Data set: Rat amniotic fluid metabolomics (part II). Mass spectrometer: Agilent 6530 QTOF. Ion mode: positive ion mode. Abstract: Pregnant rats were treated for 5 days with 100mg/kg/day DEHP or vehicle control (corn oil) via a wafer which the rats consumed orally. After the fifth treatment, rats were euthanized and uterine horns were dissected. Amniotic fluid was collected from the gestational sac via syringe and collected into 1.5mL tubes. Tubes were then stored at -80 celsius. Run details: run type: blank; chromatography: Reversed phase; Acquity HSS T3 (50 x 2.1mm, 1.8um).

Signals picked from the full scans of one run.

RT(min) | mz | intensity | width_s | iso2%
22.60 | 281.177 | 8.9e3 | 3 | -
22.60 | 501.355 | 8.5e3 | 4 | -
22.60 | 631.448 | 7.3e3 | 9 | -
22.60 | 527.848 | 6.0e3 | 6 | -
22.60 | 429.305 | 5.8e3 | 8 | -
22.60 | 751.515 | 5.8e3 | 2 | -
22.60 | 486.321 | 5.1e3 | 3 | -
22.60 | 592.368 | 4.8e3 | 5 | -
22.60 | 466.336 | 4.8e3 | 5 | -
22.60 | 205.634 | 4.5e3 | 2 | -
22.60 | 439.312 | 4.5e3 | 4 | -
22.60 | 795.539 | 4.4e3 | 2 | -
22.60 | 453.339 | 3.8e3 | 5 | -
22.61 | 463.341 | 1.9e4 | 4 | -
22.61 | 493.368 | 1.7e4 | 2 | -
22.61 | 305.262 | 1.6e4 | 2 | -
22.61 | 287.237 | 1.6e4 | 3 | -
22.61 | 443.319 | 1.2e4 | 2 | -
22.61 | 286.229 | 1.2e4 | 3 | -
22.61 | 485.328 | 1.1e4 | 12 | -
22.61 | 381.211 | 8.8e3 | 3 | -
22.61 | 662.608 | 8.6e3 | 3 | -
22.61 | 281.246 | 6.7e3 | 5 | -
22.61 | 503.360 | 6.6e3 | 2 | -
22.61 | 160.617 | 6.4e3 | 3 | -
22.61 | 629.433 | 5.9e3 | 9 | -
22.61 | 638.406 | 5.5e3 | 3 | -
22.61 | 95.085 | 5.3e3 | 3 | -
22.61 | 447.320 | 5.1e3 | 3 | -
22.61 | 206.632 | 4.6e3 | 3 | -
22.61 | 365.266 | 4.6e3 | 3 | -
22.61 | 499.338 | 4.4e3 | 7 | -
22.61 | 181.131 | 3.9e3 | 2 | -
22.61 | 540.499 | 2.1e4 | 3 | -
22.61 | 145.955 | 1.9e4 | 16 | 14
22.61 | 168.983 | 1.2e4 | 13 | -
22.61 | 551.366 | 9.6e3 | 4 | -
22.61 | 455.314 | 8.1e3 | 3 | -
22.61 | 101.965 | 6.9e3 | 5 | -
22.61 | 98.962 | 3.9e3 | 8 | -
22.62 | 422.300 | 7.2e3 | 2 | -
22.62 | 447.800 | 4.7e3 | 6 | -
22.62 | 422.796 | 4.5e3 | 2 | -
22.62 | 454.805 | 4.3e3 | 3 | -
22.63 | 608.324 | 2.4e4 | 4 | -
22.63 | 554.333 | 2.1e4 | 4 | -
22.63 | 291.648 | 1.5e4 | 4 | -
22.63 | 312.162 | 1.2e4 | 4 | -
22.63 | 283.659 | 1.0e4 | 4 | -
22.63 | 311.665 | 9.9e3 | 4 | -
22.63 | 260.641 | 8.3e3 | 4 | -
22.63 | 289.650 | 7.4e3 | 5 | -
22.63 | 797.529 | 6.0e3 | 4 | -
22.63 | 549.665 | 5.9e3 | 3 | -
22.63 | 628.296 | 3.9e3 | 3 | -
22.64 | 808.032 | 1.6e4 | 4 | -
22.64 | 544.847 | 1.6e4 | 5 | -
22.64 | 548.837 | 3.7e3 | 5 | -
22.65 | 814.011 | 1.8e4 | 4 | -
22.65 | 813.015 | 5.6e3 | 3 | -
22.65 | 807.520 | 3.6e3 | 4 | -
22.66 | 784.001 | 1.1e4 | 4 | -
22.66 | 808.536 | 1.4e4 | 4 | 27
22.66 | 522.822 | 9.8e3 | 5 | -
22.66 | 809.032 | 6.0e3 | 4 | -
22.66 | 545.843 | 4.8e3 | 4 | -
22.67 | 619.296 | 6.3e3 | 5 | -
22.68 | 367.196 | 2.1e4 | 3 | -
22.68 | 361.170 | 2.0e4 | 3 | -
22.68 | 537.866 | 1.2e4 | 2 | -
22.68 | 172.101 | 8.1e3 | 2 | -
22.68 | 385.169 | 7.9e3 | 2 | -
22.68 | 706.454 | 6.8e3 | 2 | -
22.68 | 664.623 | 6.4e3 | 4 | -
22.68 | 890.556 | 5.9e3 | 3 | -
22.68 | 501.839 | 4.9e3 | 3 | -
22.68 | 671.435 | 4.3e3 | 3 | -
22.68 | 776.521 | 4.1e3 | 2 | -
22.68 | 513.836 | 3.8e3 | 6 | -
22.68 | 834.515 | 3.6e3 | 2 | -
22.68 | 811.539 | 3.6e3 | 7 | -
22.69 | 647.438 | 1.2e4 | 3 | -
22.69 | 866.555 | 1.2e4 | 3 | -
22.69 | 514.845 | 7.0e3 | 4 | -
22.69 | 287.236 | 6.6e3 | 2 | -
22.69 | 872.568 | 6.3e3 | 3 | -
22.69 | 503.825 | 5.5e3 | 5 | -
22.69 | 541.865 | 4.8e3 | 4 | -
22.69 | 860.536 | 4.7e3 | 3 | -
22.69 | 986.696 | 4.1e3 | 3 | -
22.69 | 714.441 | 3.9e3 | 2 | -
22.70 | 530.363 | 2.2e4 | 4 | -
22.70 | 385.276 | 1.8e4 | 3 | -
22.70 | 675.485 | 1.7e4 | 3 | -
22.70 | 363.293 | 1.3e4 | 3 | -
22.70 | 676.465 | 1.2e4 | 3 | -
22.70 | 848.570 | 1.2e4 | 3 | -
22.70 | 357.299 | 7.7e3 | 3 | -
22.70 | 694.457 | 7.0e3 | 3 | -
22.70 | 693.461 | 5.9e3 | 4 | -
22.70 | 299.258 | 4.9e3 | 3 | -
22.70 | 730.463 | 4.8e3 | 4 | -
22.70 | 198.129 | 4.7e3 | 4 | -
22.70 | 409.329 | 4.4e3 | 2 | -
22.70 | 528.366 | 4.0e3 | 4 | -
22.70 | 846.553 | 3.9e3 | 4 | -
22.70 | 696.440 | 3.8e3 | 3 | -
22.70 | 686.436 | 3.8e3 | 7 | -
22.70 | 716.450 | 3.7e3 | 2 | -
22.71 | 534.388 | 2.7e4 | 3 | -
22.71 | 443.316 | 1.9e4 | 6 | -
22.71 | 542.379 | 1.7e4 | 4 | -
22.71 | 304.261 | 1.4e4 | 4 | -
22.71 | 475.346 | 1.3e4 | 6 | -
22.71 | 529.348 | 1.2e4 | 5 | -
22.71 | 263.236 | 1.2e4 | 4 | -
22.71 | 267.267 | 9.7e3 | 2 | -
22.71 | 604.316 | 9.5e3 | 3 | -
22.71 | 376.172 | 9.2e3 | 4 | -
22.71 | 520.379 | 8.6e3 | 4 | -
22.71 | 431.316 | 7.7e3 | 5 | -
22.71 | 419.316 | 7.3e3 | 5 | -
22.71 | 556.854 | 6.5e3 | 4 | -
22.71 | 309.240 | 6.3e3 | 2 | -
22.71 | 421.331 | 5.8e3 | 8 | -
22.71 | 451.347 | 5.2e3 | 3 | -
22.71 | 610.410 | 4.6e3 | 3 | -
22.71 | 688.441 | 4.3e3 | 2 | -
22.71 | 853.544 | 3.6e3 | 2 | -
22.71 | 580.877 | 3.5e3 | 5 | -
22.71 | 507.365 | 2.6e4 | 4 | -
22.71 | 325.213 | 2.4e4 | 4 | -
22.71 | 519.389 | 2.4e4 | 4 | -
22.71 | 575.397 | 2.1e4 | 3 | -
22.71 | 461.340 | 2.1e4 | 4 | -
22.71 | 505.348 | 1.7e4 | 3 | -
22.71 | 501.363 | 1.4e4 | 3 | -
22.71 | 698.439 | 1.3e4 | 3 | -
22.71 | 335.168 | 1.1e4 | 5 | -
22.71 | 603.425 | 1.0e4 | 4 | -
22.71 | 579.413 | 9.3e3 | 4 | -
22.71 | 578.403 | 9.1e3 | 3 | -
22.71 | 429.306 | 8.5e3 | 3 | -
22.71 | 917.621 | 8.3e3 | 4 | 30
22.71 | 303.223 | 7.7e3 | 4 | -
22.71 | 462.349 | 6.8e3 | 3 | -
22.71 | 441.305 | 6.5e3 | 3 | -
22.71 | 523.360 | 6.4e3 | 3 | -
22.71 | 553.379 | 6.3e3 | 4 | -
22.71 | 499.353 | 6.0e3 | 5 | -
22.71 | 606.441 | 5.9e3 | 4 | -
22.71 | 481.350 | 5.7e3 | 6 | -
22.71 | 868.558 | 5.3e3 | 5 | -
22.71 | 637.474 | 5.1e3 | 5 | -
22.71 | 437.335 | 5.0e3 | 3 | -
22.71 | 870.552 | 4.4e3 | 5 | -
22.71 | 417.308 | 4.4e3 | 3 | -
22.71 | 650.447 | 4.3e3 | 7 | -
22.71 | 597.389 | 4.3e3 | 3 | -
22.71 | 571.382 | 4.0e3 | 3 | -
22.71 | 367.276 | 3.9e3 | 5 | -
22.71 | 433.324 | 3.9e3 | 3 | -
22.72 | 360.222 | 2.0e4 | 4 | -
22.72 | 538.405 | 1.4e4 | 3 | -
22.72 | 365.206 | 1.2e4 | 3 | -
22.72 | 294.671 | 1.1e4 | 4 | -
22.72 | 321.211 | 1.0e4 | 4 | -
22.72 | 621.422 | 9.6e3 | 4 | -
22.72 | 479.340 | 8.1e3 | 4 | -
22.72 | 341.165 | 7.0e3 | 5 | -
22.72 | 622.417 | 5.9e3 | 3 | -
22.72 | 732.481 | 5.2e3 | 3 | -
22.72 | 330.167 | 4.9e3 | 4 | -
22.72 | 495.380 | 4.5e3 | 6 | -
22.72 | 702.447 | 4.1e3 | 6 | 105
22.72 | 708.434 | 4.1e3 | 3 | -
22.73 | 160.101 | 2.8e4 | 4 | -
22.73 | 180.615 | 1.8e4 | 4 | -
22.73 | 458.337 | 8.0e3 | 3 | -
22.73 | 728.451 | 7.7e3 | 3 | -
22.73 | 377.173 | 3.8e3 | 4 | -
22.74 | 588.431 | 9.2e3 | 3 | -
22.74 | 483.300 | 6.9e3 | 2 | -
22.74 | 706.468 | 5.2e3 | 4 | -
22.74 | 671.550 | 4.2e3 | 4 | -
22.75 | 445.330 | 2.4e4 | 8 | -
22.75 | 307.197 | 1.7e4 | 3 | -
22.75 | 413.324 | 1.4e4 | 3 | -
22.75 | 366.197 | 9.8e3 | 4 | -
22.75 | 348.222 | 6.3e3 | 2 | -
22.75 | 455.351 | 5.7e3 | 5 | -
22.75 | 809.555 | 4.5e3 | 5 | -
22.75 | 853.573 | 3.6e3 | 2 | -
22.76 | 501.374 | 2.0e4 | 3 | -
22.76 | 677.479 | 9.8e3 | 3 | -
22.76 | 721.505 | 7.6e3 | 3 | -
22.76 | 765.530 | 6.9e3 | 4 | -
22.76 | 142.991 | 6.3e3 | 5 | -
22.77 | 242.211 | 1.6e4 | 3 | -
22.77 | 167.013 | 1.5e4 | 6 | -
22.77 | 250.178 | 1.3e4 | 3 | -
22.77 | 221.174 | 1.2e4 | 3 | -
22.77 | 266.173 | 8.5e3 | 3 | -
22.77 | 129.979 | 4.9e3 | 5 | -
22.77 | 98.962 | 3.9e3 | 5 | -
22.77 | 226.180 | 3.7e3 | 2 | -
22.77 | 212.639 | 3.6e3 | 2 | -
22.77 | 249.176 | 3.6e3 | 3 | -
22.78 | 369.211 | 2.7e4 | 3 | -
22.78 | 331.263 | 2.1e4 | 3 | -
22.78 | 423.345 | 1.7e4 | 4 | -
22.78 | 140.995 | 1.5e4 | 6 | -
22.78 | 597.365 | 1.2e4 | 3 | -
22.78 | 252.643 | 1.2e4 | 3 | -
22.78 | 387.183 | 1.0e4 | 3 | -
22.78 | 185.109 | 8.6e3 | 3 | -
22.78 | 116.986 | 7.8e3 | 6 | -
22.78 | 101.965 | 7.7e3 | 5 | -
22.78 | 273.668 | 7.3e3 | 3 | -
22.78 | 424.341 | 5.9e3 | 3 | -
22.78 | 586.411 | 4.7e3 | 7 | -
22.78 | 664.459 | 4.7e3 | 6 | -
22.78 | 601.406 | 4.3e3 | 2 | -
22.79 | 145.954 | 1.9e4 | 5 | -
22.79 | 99.969 | 1.8e4 | 6 | -
22.79 | 141.962 | 5.6e3 | 5 | -
22.79 | 213.639 | 4.8e3 | 7 | -
22.79 | 694.466 | 4.6e3 | 5 | -
22.79 | 158.012 | 4.5e3 | 5 | -
22.80 | 290.201 | 6.3e3 | 9 | -
22.81 | 223.170 | 1.9e4 | 6 | -
22.81 | 595.364 | 1.1e4 | 5 | -
22.81 | 385.234 | 3.6e3 | 5 | -
22.81 | 583.396 | 2.2e4 | 3 | -
22.81 | 464.373 | 1.9e4 | 3 | -
22.81 | 558.390 | 1.3e4 | 5 | -
22.81 | 609.450 | 7.8e3 | 3 | -
22.81 | 931.637 | 6.1e3 | 5 | 60
22.81 | 752.454 | 5.7e3 | 2 | -
22.81 | 716.454 | 5.1e3 | 3 | -
22.81 | 558.902 | 4.9e3 | 3 | -
22.81 | 305.250 | 4.6e3 | 3 | -
22.82 | 585.411 | 2.4e4 | 4 | -
22.82 | 301.213 | 2.0e4 | 3 | -
22.82 | 341.202 | 1.8e4 | 5 | -
22.82 | 629.436 | 1.5e4 | 14 | -
22.82 | 299.258 | 1.1e4 | 3 | -
22.82 | 488.333 | 1.1e4 | 3 | -
22.82 | 632.451 | 1.1e4 | 9 | -
22.82 | 465.373 | 1.1e4 | 4 | -
22.82 | 267.269 | 1.0e4 | 3 | -
22.82 | 845.614 | 8.7e3 | 4 | -
22.82 | 607.439 | 7.6e3 | 5 | -
22.82 | 576.435 | 7.2e3 | 5 | -
22.82 | 380.228 | 6.3e3 | 3 | -
22.82 | 548.381 | 6.2e3 | 5 | -
22.82 | 355.206 | 6.0e3 | 4 | -
22.82 | 846.604 | 5.8e3 | 3 | -
22.82 | 352.264 | 5.5e3 | 4 | -
22.82 | 462.336 | 5.4e3 | 5 | -
22.82 | 403.347 | 5.0e3 | 3 | -
22.82 | 421.337 | 5.0e3 | 3 | -
22.82 | 712.456 | 4.4e3 | 3 | -
22.82 | 730.473 | 3.9e3 | 3 | -
22.82 | 383.217 | 3.8e3 | 4 | -
22.82 | 641.441 | 3.7e3 | 4 | -
22.82 | 648.448 | 3.7e3 | 7 | -
22.82 | 754.467 | 3.7e3 | 3 | -
22.82 | 357.186 | 3.7e3 | 3 | -
22.83 | 345.211 | 2.1e4 | 3 | -
22.83 | 518.343 | 1.8e4 | 2 | -
22.83 | 601.443 | 1.4e4 | 2 | -
22.83 | 362.303 | 1.3e4 | 4 | -
22.83 | 501.384 | 1.1e4 | 2 | -
22.83 | 356.192 | 1.0e4 | 5 | -
22.83 | 242.212 | 9.8e3 | 3 | -
22.83 | 504.374 | 8.9e3 | 4 | -
22.83 | 451.374 | 8.6e3 | 4 | -
22.83 | 468.353 | 8.3e3 | 3 | -
22.83 | 363.184 | 8.3e3 | 4 | -
22.83 | 603.430 | 7.7e3 | 3 | -
22.83 | 393.221 | 7.6e3 | 4 | -
22.83 | 399.219 | 7.4e3 | 5 | -
22.83 | 282.269 | 7.2e3 | 5 | -
22.83 | 574.418 | 7.1e3 | 4 | -
22.83 | 352.197 | 6.7e3 | 4 | -
22.83 | 416.227 | 6.1e3 | 3 | -
22.83 | 483.350 | 6.0e3 | 8 | -
22.83 | 355.210 | 5.7e3 | 5 | -
22.83 | 612.433 | 5.5e3 | 10 | -
22.83 | 868.540 | 5.2e3 | 4 | -
22.83 | 299.187 | 4.8e3 | 4 | -
22.83 | 567.427 | 4.8e3 | 4 | -
22.83 | 417.335 | 4.7e3 | 6 | -
22.83 | 870.557 | 4.5e3 | 6 | -
22.83 | 671.518 | 4.3e3 | 2 | -
22.83 | 418.333 | 4.1e3 | 2 | -
22.83 | 419.329 | 3.8e3 | 3 | -
22.83 | 689.494 | 3.6e3 | 5 | -
22.84 | 250.179 | 2.6e4 | 3 | -
22.84 | 354.197 | 2.3e4 | 5 | -
22.84 | 457.330 | 2.0e4 | 4 | -
22.84 | 700.453 | 1.8e4 | 4 | 20
22.84 | 284.295 | 1.6e4 | 3 | -
22.84 | 266.174 | 1.5e4 | 3 | -
22.84 | 222.182 | 1.3e4 | 3 | -
22.84 | 605.426 | 1.2e4 | 5 | -
22.84 | 306.276 | 9.7e3 | 3 | -
22.84 | 220.168 | 9.4e3 | 2 | -
22.84 | 649.446 | 9.3e3 | 10 | 90
22.84 | 327.223 | 7.6e3 | 4 | -
22.84 | 424.285 | 6.8e3 | 2 | -
22.84 | 556.390 | 5.7e3 | 2 | -
22.84 | 363.302 | 5.4e3 | 3 | -
22.84 | 294.171 | 5.4e3 | 2 | -
22.84 | 297.210 | 5.1e3 | 4 | -
22.84 | 356.288 | 4.9e3 | 3 | -
22.84 | 625.433 | 4.7e3 | 5 | -
22.84 | 402.791 | 4.6e3 | 3 | -
22.84 | 74.097 | 4.5e3 | 11 | -
22.84 | 340.214 | 3.8e3 | 4 | -
22.84 | 313.168 | 3.8e3 | 5 | -
22.85 | 860.548 | 1.2e4 | 7 | -
22.85 | 274.676 | 7.2e3 | 4 | -
22.85 | 953.669 | 6.7e3 | 5 | 58
22.85 | 638.497 | 6.7e3 | 4 | -
22.85 | 495.371 | 5.5e3 | 4 | -
22.85 | 718.468 | 5.2e3 | 10 | -
22.85 | 710.443 | 3.9e3 | 4 | -
22.85 | 655.452 | 3.7e3 | 7 | -
22.86 | 168.615 | 1.8e4 | 5 | -
22.86 | 514.438 | 6.5e3 | 4 | -
22.86 | 975.708 | 5.7e3 | 3 | -
22.86 | 639.462 | 5.1e3 | 3 | -
22.86 | 189.131 | 4.8e3 | 4 | -
22.86 | 981.721 | 3.8e3 | 3 | -
22.86 | 254.172 | 1.3e4 | 3 | -
22.86 | 225.185 | 5.9e3 | 11 | -
22.86 | 318.276 | 5.2e3 | 3 | -
22.87 | 99.969 | 1.5e4 | 3 | -
22.87 | 145.954 | 1.5e4 | 3 | -
22.87 | 186.981 | 1.4e4 | 3 | -
22.87 | 140.995 | 1.2e4 | 3 | -
22.87 | 167.013 | 1.2e4 | 4 | -
22.87 | 316.218 | 7.0e3 | 5 | -
22.87 | 116.986 | 6.2e3 | 3 | -
22.87 | 101.965 | 5.7e3 | 3 | -
22.87 | 142.991 | 4.3e3 | 2 | -
22.87 | 129.979 | 4.2e3 | 2 | -
22.88 | 316.215 | 8.2e3 | 6 | -
22.88 | 651.425 | 7.9e3 | 4 | -
22.88 | 153.128 | 5.1e3 | 5 | -
22.89 | 836.545 | 1.4e4 | 6 | -
22.89 | 171.137 | 6.3e3 | 5 | -
22.90 | 557.408 | 2.3e4 | 3 | -
22.90 | 598.453 | 2.2e4 | 4 | -
22.90 | 435.345 | 2.0e4 | 5 | -
22.90 | 463.344 | 1.3e4 | 3 | -
22.90 | 431.348 | 1.2e4 | 7 | -
22.90 | 838.558 | 9.1e3 | 8 | -
22.90 | 461.356 | 8.9e3 | 10 | -
22.90 | 566.437 | 8.9e3 | 10 | -
22.90 | 653.436 | 7.3e3 | 2 | -
22.90 | 735.524 | 7.2e3 | 3 | -
22.90 | 509.357 | 6.9e3 | 4 | -
22.90 | 601.433 | 6.3e3 | 3 | -
22.90 | 789.585 | 5.5e3 | 3 | -
22.90 | 580.488 | 5.0e3 | 5 | -
22.90 | 277.215 | 4.4e3 | 5 | -
22.90 | 621.467 | 4.2e3 | 4 | -
22.90 | 823.571 | 4.2e3 | 4 | -
22.90 | 443.338 | 4.2e3 | 6 | -
22.90 | 663.475 | 3.5e3 | 12 | -
22.91 | 283.264 | 2.6e4 | 4 | -
22.91 | 364.211 | 2.5e4 | 4 | -
22.91 | 537.407 | 2.5e4 | 3 | -
22.91 | 459.345 | 2.4e4 | 5 | -
22.91 | 317.248 | 1.7e4 | 2 | -
22.91 | 852.537 | 1.6e4 | 4 | -
22.91 | 647.464 | 1.5e4 | 2 | -
22.91 | 625.446 | 1.5e4 | 2 | 47
22.91 | 267.268 | 1.5e4 | 3 | -
22.91 | 611.432 | 1.3e4 | 11 | -
22.91 | 691.500 | 1.2e4 | 3 | -
22.91 | 854.551 | 1.1e4 | 4 | -
22.91 | 862.562 | 9.9e3 | 5 | 40
22.91 | 523.422 | 9.9e3 | 3 | -
22.91 | 448.348 | 9.5e3 | 11 | -
22.91 | 549.416 | 7.8e3 | 7 | -
22.91 | 876.544 | 7.7e3 | 5 | -
22.91 | 419.345 | 7.6e3 | 5 | -
22.91 | 339.283 | 7.4e3 | 3 | -
22.91 | 265.252 | 6.9e3 | 5 | -
22.91 | 368.214 | 6.7e3 | 9 | -
22.91 | 830.552 | 6.7e3 | 9 | 62
22.91 | 643.442 | 6.6e3 | 7 | -
22.91 | 282.274 | 6.4e3 | 3 | -
22.91 | 878.555 | 5.9e3 | 6 | -
22.91 | 858.576 | 5.7e3 | 6 | -
22.91 | 868.553 | 5.5e3 | 5 | -
